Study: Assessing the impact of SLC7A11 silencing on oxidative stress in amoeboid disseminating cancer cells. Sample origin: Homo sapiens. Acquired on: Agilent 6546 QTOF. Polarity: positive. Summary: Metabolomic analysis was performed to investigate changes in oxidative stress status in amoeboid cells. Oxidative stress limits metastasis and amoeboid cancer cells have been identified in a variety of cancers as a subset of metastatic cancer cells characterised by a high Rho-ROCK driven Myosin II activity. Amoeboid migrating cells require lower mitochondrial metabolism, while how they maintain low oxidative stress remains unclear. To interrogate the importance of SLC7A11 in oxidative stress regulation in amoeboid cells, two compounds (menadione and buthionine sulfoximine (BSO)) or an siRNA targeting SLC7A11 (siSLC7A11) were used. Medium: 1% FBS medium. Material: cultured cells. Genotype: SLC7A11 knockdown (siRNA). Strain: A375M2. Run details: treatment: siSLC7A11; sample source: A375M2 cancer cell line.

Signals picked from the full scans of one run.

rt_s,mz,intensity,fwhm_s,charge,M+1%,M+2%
749,933.486,8.6e3,13,-,-,-
749,1022.035,8.5e3,9,-,-,-
749,1060.023,8.5e3,11,-,-,-
749,1162.682,8.3e3,8,-,-,-
749,1299.403,8.3e3,9,-,-,-
749,1277.969,8.2e3,5,-,-,-
749,1280.271,8.0e3,4,2,207,-
749,1177.466,8.0e3,6,3,107,-
749,1463.187,7.9e3,16,-,-,-
749,1177.916,7.9e3,19,-,-,-
749,1162.130,7.8e3,11,3,116,-
749,933.756,7.8e3,11,-,-,-
749,1490.740,7.4e3,5,-,-,-
749,1329.270,6.8e3,6,-,-,-
749,1329.647,6.7e3,8,-,-,-
749,299.106,6.6e3,14,-,-,-
749,1278.226,6.4e3,8,3,144,-
749,1062.019,6.3e3,12,-,-,-
750,929.942,2.5e4,11,-,-,-
750,1460.331,2.4e4,13,-,-,-
750,1024.532,2.4e4,13,2,92,-
750,1135.589,2.4e4,11,3,317,-
750,1155.364,2.2e4,12,3,120,-
750,1023.034,1.9e4,14,-,-,-
750,1300.286,1.8e4,12,-,-,-
750,1280.410,1.8e4,12,2,84,-
750,931.757,1.8e4,11,-,-,-
750,930.033,1.8e4,13,-,-,-
750,1138.145,1.8e4,11,3,161,-
750,931.577,1.8e4,14,-,-,-
750,1485.608,1.8e4,9,-,-,-
750,1155.254,1.7e4,8,3,154,-
750,931.484,1.7e4,8,-,-,-
750,1140.138,1.6e4,5,1,90,-
750,1140.260,1.6e4,8,3,106,-
750,1042.428,1.5e4,9,-,-,-
750,1042.124,1.5e4,10,2,82,-
750,1159.690,1.4e4,8,1,54,-
750,1302.409,1.4e4,9,2,91,-
750,1304.401,1.4e4,9,2,89,-
750,1157.806,1.3e4,12,3,134,-
750,1485.748,1.3e4,12,-,-,-
750,1280.554,1.3e4,9,-,-,-
750,1158.256,1.3e4,13,-,-,-
750,1026.230,1.2e4,14,2,119,-
750,945.845,1.2e4,12,-,-,-
750,1026.528,1.2e4,15,-,-,-
750,1300.409,1.2e4,13,-,-,-
750,1321.894,1.2e4,12,-,-,-
750,1485.038,1.2e4,11,-,-,-
750,1042.024,1.2e4,5,2,72,-
750,1043.723,1.2e4,9,2,73,-
750,1040.536,1.2e4,12,-,-,-
750,933.575,1.1e4,10,-,-,-
750,1175.137,1.1e4,9,-,-,-
750,945.662,1.1e4,13,-,-,-
750,1160.036,1.1e4,18,3,116,-
750,1159.586,1.1e4,15,3,128,-
750,1160.471,1.1e4,14,-,-,-
750,1283.280,1.1e4,6,-,-,-
750,1280.673,1.1e4,15,-,-,-
750,1307.400,1.0e4,9,-,-,-
750,933.022,1.0e4,8,-,-,-
750,1025.242,1.0e4,14,-,-,-
750,931.392,1.0e4,11,-,-,-
750,1277.288,9.9e3,7,-,-,-
750,854.112,9.8e3,12,-,-,-
750,1175.249,9.8e3,11,-,-,-
750,1158.364,9.7e3,14,-,-,-
750,1024.337,9.6e3,7,-,-,-
750,1321.649,9.5e3,7,2,95,-
750,1282.780,9.4e3,13,2,95,-
750,1304.758,9.4e3,15,-,-,-
750,1324.523,9.3e3,16,-,-,-
750,1164.577,9.2e3,8,-,-,-
750,930.217,9.2e3,12,-,-,-
750,1179.681,9.0e3,5,-,-,-
750,1179.579,8.5e3,10,-,-,-
750,1282.281,8.5e3,9,2,134,-
750,1184.017,8.4e3,7,-,-,-
750,1142.475,8.3e3,13,-,-,-
750,1179.244,8.1e3,12,-,-,-
750,1175.476,8.1e3,9,-,-,-
750,947.840,8.0e3,8,-,-,-
750,1510.601,7.7e3,11,-,-,-
750,1162.587,7.5e3,7,-,-,-
750,1140.461,7.3e3,21,3,239,-
750,1046.326,7.3e3,13,2,103,-
750,1463.321,7.0e3,9,-,-,-
750,1179.797,6.9e3,10,-,-,-
750,1179.690,6.9e3,14,-,-,-
750,1327.276,6.7e3,9,-,-,-
750,932.117,6.6e3,8,-,-,-
750,949.664,6.5e3,11,-,-,-
750,1145.470,6.5e3,9,-,-,-
750,1063.616,6.4e3,11,-,-,-
750,1066.021,6.1e3,6,-,-,-
751,1460.043,2.2e4,11,-,-,-
751,1040.032,2.1e4,12,-,-,-
751,226.250,2.0e4,5,-,-,-
